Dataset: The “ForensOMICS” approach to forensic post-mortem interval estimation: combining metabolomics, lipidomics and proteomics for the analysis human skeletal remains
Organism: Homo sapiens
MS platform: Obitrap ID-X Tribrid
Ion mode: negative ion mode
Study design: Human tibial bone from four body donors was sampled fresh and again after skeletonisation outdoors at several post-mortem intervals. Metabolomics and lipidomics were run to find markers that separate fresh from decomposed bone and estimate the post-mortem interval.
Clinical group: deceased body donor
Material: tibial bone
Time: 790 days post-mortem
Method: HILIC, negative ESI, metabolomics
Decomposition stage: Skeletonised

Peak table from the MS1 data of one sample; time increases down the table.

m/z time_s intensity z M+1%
1070.730 755 2.7e4 - -
1079.839 755 2.6e4 - -
831.653 756 4.0e4 - -
1071.890 756 3.4e4 1 71
1105.875 756 2.6e4 - -
958.715 756 2.5e4 - -
685.340 756 2.4e4 - -
441.279 757 5.0e4 - -
1067.807 757 2.3e4 - -
1101.994 757 3.0e4 - -
872.631 757 2.8e4 - -
1110.856 757 2.6e4 - -
905.691 758 2.9e4 - -
798.423 758 2.7e4 - -
956.644 758 2.5e4 - -
751.408 758 2.4e4 - -
947.648 758 6.1e4 - -
988.695 758 5.2e4 - -
413.189 758 2.3e4 - -
972.659 758 2.1e4 - -
969.644 759 2.3e4 1 70
937.699 760 5.9e4 - -
620.778 760 2.3e4 - -
978.760 760 1.1e5 1 93
1094.844 760 3.6e4 - -
1085.907 761 6.3e4 1 64
874.704 761 2.3e4 - -
781.570 761 2.1e4 - -
946.648 762 9.6e4 - -
1050.800 762 5.0e4 - -
913.678 762 4.4e4 - -
896.653 762 4.1e4 - -
1026.689 762 3.1e4 - -
989.696 762 2.9e4 - -
1111.854 762 2.6e4 - -
981.760 762 2.5e4 - -
690.764 762 2.5e4 - -
1052.798 763 3.2e4 - -
875.610 763 2.3e4 - -
733.581 763 2.1e4 - -
1091.844 763 6.4e4 1 94
682.508 763 2.3e4 - -
895.653 764 7.5e4 - -
1049.797 764 5.5e4 - -
917.674 764 4.2e4 - -
1109.854 764 2.8e4 - -
830.535 764 2.2e4 - -
980.760 764 6.3e4 - -
377.299 764 3.0e4 - -
927.596 764 2.6e4 - -
834.768 764 2.5e4 - -
1093.844 765 4.7e4 - -
1051.797 765 4.0e4 - -
1006.796 765 3.4e4 - -
912.678 765 9.6e4 - -
1000.837 767 2.6e4 - -
999.834 767 2.6e4 - -
583.213 767 2.3e4 - -
1053.881 769 9.2e4 1 70
406.269 770 1.0e5 - -
359.261 770 4.0e4 - -
612.298 770 2.2e4 - -
370.159 772 2.4e4 - -
842.791 775 2.9e4 - -
637.322 775 2.7e4 - -
420.898 776 2.4e4 - -
651.869 777 2.4e4 - -
854.827 778 2.4e4 - -
634.888 778 2.2e4 - -
979.672 778 9.9e4 1 84
882.661 778 2.4e4 - -
601.377 778 2.3e4 - -
832.564 779 3.3e4 - -
832.654 779 3.2e4 - -
488.322 780 2.8e4 - -
946.791 781 4.2e4 - -
916.670 781 3.2e4 - -
722.406 781 2.3e4 - -
992.638 781 2.3e4 - -
872.631 781 2.1e4 - -
969.642 781 2.3e4 - -
991.637 781 2.2e4 - -
894.649 782 8.4e4 1 83
945.787 782 6.0e4 - -
827.584 783 3.4e4 - -
768.782 784 2.8e4 - -
554.789 784 2.7e4 - -
912.678 784 1.1e5 - -
959.719 784 2.4e4 - -
1071.731 784 2.2e4 - -
945.645 785 1.1e5 1 65
988.696 785 6.2e4 1 72
871.631 785 5.1e4 - -
981.674 785 4.9e4 - -
727.387 785 3.1e4 - -
917.675 785 2.9e4 - -
468.895 785 2.4e4 - -
758.752 787 2.8e4 - -
891.675 787 2.7e4 - -
1182.896 787 2.3e4 - -
